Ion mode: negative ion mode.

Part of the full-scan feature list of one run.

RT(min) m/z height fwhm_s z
8.08 122.897 8.1e0 7 -
8.08 565.107 5.1e0 4 -
8.09 135.906 9.1e0 5 -
8.10 101.942 1.5e1 5 -
8.10 129.868 4.1e0 5 -
8.11 115.921 3.7e1 24 -
8.11 162.984 1.4e1 4 -
8.12 119.915 4.1e0 4 -
8.13 195.812 3.0e0 4 -
8.13 146.937 1.6e1 10 -
8.13 216.864 5.2e0 5 -
8.14 100.934 1.6e1 8 -
8.15 206.973 2.0e1 3 -
8.15 162.844 1.2e1 4 -
8.15 469.787 4.1e0 7 -
8.16 127.872 2.4e1 14 -
8.16 169.903 5.1e0 4 -
8.16 157.873 4.1e0 5 -
8.17 183.020 1.4e1 4 -
8.17 141.869 1.0e1 5 -
8.17 272.795 3.0e0 8 -
8.18 162.982 1.2e1 6 -
8.19 114.935 1.1e1 3 -
8.19 180.858 8.1e0 5 -
8.19 170.837 7.1e0 11 -
8.20 563.109 2.5e1 9 -
8.20 173.872 1.3e1 3 -
8.20 143.871 8.1e0 5 -
8.21 159.865 7.3e0 2 -
8.21 126.885 3.0e0 5 -
8.23 114.932 7.6e0 4 -
8.23 178.974 6.9e0 8 -
8.24 123.903 6.7e0 8 -
8.25 160.846 1.4e1 5 -
8.28 118.991 1.1e1 8 -
8.29 178.978 1.2e1 6 -
8.29 287.789 3.0e0 5 -
8.30 378.784 5.1e0 4 -
8.30 100.934 1.9e1 4 -
8.30 160.841 1.4e1 5 -
8.30 141.868 1.1e1 12 -
8.30 122.898 8.0e0 4 -
8.31 118.996 1.1e1 7 -
8.31 136.891 9.1e0 4 -
8.31 135.906 7.1e0 4 -
8.31 187.984 6.7e0 3 -
8.32 352.856 7.1e0 4 -
8.32 112.984 4.3e0 4 -
8.32 101.949 3.0e0 5 -
8.34 164.849 6.1e0 7 -
8.34 457.207 3.0e0 4 -
8.35 183.017 1.5e1 6 -
8.35 134.894 1.3e1 9 -
8.35 134.986 1.2e1 4 -
8.35 190.874 4.1e0 4 -
8.36 144.921 1.4e1 16 -
8.36 135.903 1.2e1 5 -
8.36 512.244 3.0e0 4 -
8.36 126.926 3.0e0 5 -
8.37 101.940 1.2e1 5 -
8.37 143.868 9.8e0 6 -
8.38 117.929 3.0e1 16 -
8.38 217.866 1.0e1 11 -
8.38 130.885 3.0e0 4 -
8.39 115.921 3.7e1 17 -
8.39 229.023 5.1e0 3 -
8.39 509.261 3.0e0 4 -
8.41 215.871 1.0e1 5 -
8.42 127.872 2.1e1 9 -
8.43 160.845 1.3e1 5 -
8.45 112.989 7.1e0 7 -
8.45 262.849 6.1e0 5 -
8.46 215.869 1.0e1 8 -
8.46 183.016 1.0e1 3 -
8.46 185.886 3.0e0 5 -
8.46 113.930 2.1e0 4 -
8.47 352.845 6.1e0 4 -
8.47 138.017 4.1e0 3 -
8.48 114.932 1.2e1 5 -
8.49 146.939 2.0e1 3 -
8.49 162.844 1.6e1 6 -
8.49 100.932 1.5e1 3 -
8.49 868.378 2.0e0 6 -
8.50 127.873 2.3e1 11 -
8.50 144.928 1.4e1 5 -
8.50 187.857 7.1e0 3 -
8.50 151.890 6.1e0 4 -
8.50 169.879 3.0e0 7 -
8.51 136.894 1.2e1 5 -
8.52 145.928 1.9e1 5 -
8.52 162.984 1.6e1 9 -
8.52 173.875 1.3e1 3 -
8.52 102.949 3.0e1 57 -
8.52 101.935 8.1e0 2 -
8.53 114.940 1.4e1 7 -
8.55 774.506 2.0e0 4 -
8.57 173.870 1.5e1 3 -
8.57 133.932 4.1e0 4 -
8.57 134.896 1.6e1 11 -
8.57 123.903 7.6e0 4 -
8.58 117.926 2.0e1 5 -
8.58 178.979 1.2e1 14 -
8.59 162.842 1.3e1 4 -
8.60 160.845 1.0e1 3 -
8.60 157.864 8.1e0 5 -
8.61 153.872 6.1e0 4 -
8.64 123.897 9.1e0 6 -
8.64 162.901 4.1e0 5 -
8.65 187.854 1.3e1 2 -
8.65 134.987 1.2e1 3 -
8.65 103.917 1.0e1 3 -
8.65 206.828 5.1e0 4 -
8.66 118.995 6.1e0 5 -
8.66 129.872 5.1e0 6 -
8.66 1877.556 2.0e0 5 -
8.67 137.009 4.3e1 22 -
8.67 114.932 1.1e1 4 -
8.67 135.896 6.1e0 4 -
8.67 216.859 3.2e0 3 -
8.67 208.823 3.0e0 4 -
8.68 102.947 2.6e1 8 -
8.68 113.928 5.1e0 4 -
8.68 144.921 9.4e0 5 -
8.68 232.048 3.0e0 4 -
8.69 197.813 1.1e1 4 -
8.70 127.871 2.2e1 17 -
8.70 173.868 9.7e0 9 -
8.70 118.928 8.1e0 6 -
8.70 155.864 5.5e0 4 -
8.70 123.908 5.1e0 4 -
8.70 577.132 5.1e0 5 -
8.70 209.853 2.0e0 3 -
8.71 117.929 2.3e1 20 -
8.71 118.937 7.8e0 7 -
8.71 801.474 3.0e0 4 -
8.72 136.894 1.3e1 3 -
8.72 118.992 8.7e0 6 -
8.72 195.813 7.1e0 5 -
8.73 100.935 2.2e1 3 -
8.74 316.870 4.1e0 4 -
8.74 103.920 1.7e1 4 -
8.74 129.933 4.1e0 2 -
8.74 126.886 3.0e0 3 -
8.74 303.871 2.3e0 5 -
8.75 675.567 2.0e0 6 -
8.76 206.973 1.8e1 4 -
8.76 178.975 1.5e1 5 -
8.76 162.838 1.3e1 3 -
8.76 190.924 6.1e0 4 -
8.76 349.169 4.1e0 6 -
8.77 160.842 1.4e1 11 -
8.77 217.862 9.1e0 10 -
8.78 125.930 1.4e1 11 -
8.78 101.932 6.4e0 6 -
8.78 178.841 6.2e0 3 -
8.79 146.939 1.2e1 9 -
8.79 352.850 1.1e1 4 -
8.79 118.932 7.1e0 6 -
8.79 300.884 3.0e0 4 -
8.79 113.923 3.0e0 4 -
8.80 125.875 3.2e1 12 -
8.80 141.868 1.1e1 9 -
8.81 159.870 9.1e0 3 -
8.81 368.980 8.1e0 5 -
8.81 177.850 6.1e0 3 -
8.82 160.847 1.3e1 9 -
8.82 164.835 6.1e0 2 -
8.83 102.949 2.9e1 7 -
8.83 134.995 7.1e0 5 -
8.84 170.836 1.2e1 10 -
8.84 161.861 1.0e1 5 -
8.84 118.997 8.1e0 10 -
8.84 228.805 3.0e0 4 -
8.84 167.876 3.0e0 4 -
8.85 145.932 1.2e1 8 -
8.85 170.876 5.1e0 4 -
8.85 153.867 5.1e0 7 -
8.85 135.908 9.1e0 4 -
8.86 146.934 1.5e1 6 -
8.86 457.784 3.0e0 5 -
8.87 134.897 1.7e1 10 -
8.87 162.982 1.4e1 6 -
8.87 143.866 8.1e0 4 -
8.87 164.839 7.1e0 6 -
8.87 126.930 4.1e0 3 -
8.88 117.929 2.0e1 10 -
8.88 114.937 1.1e1 5 -
8.88 207.834 5.9e0 4 -
8.89 206.976 1.6e1 6 -
8.89 125.929 1.0e1 6 -
8.90 174.832 5.1e0 7 -
8.90 173.873 1.5e1 4 -
8.90 141.875 8.1e0 7 -
8.92 153.878 6.1e0 4 -
8.93 123.902 7.1e0 6 -
8.93 160.930 2.0e0 4 -
8.94 190.927 6.1e0 6 -
8.95 647.019 2.6e1 9 -
8.96 183.014 1.6e1 8 -
8.96 510.032 3.3e1 6 -
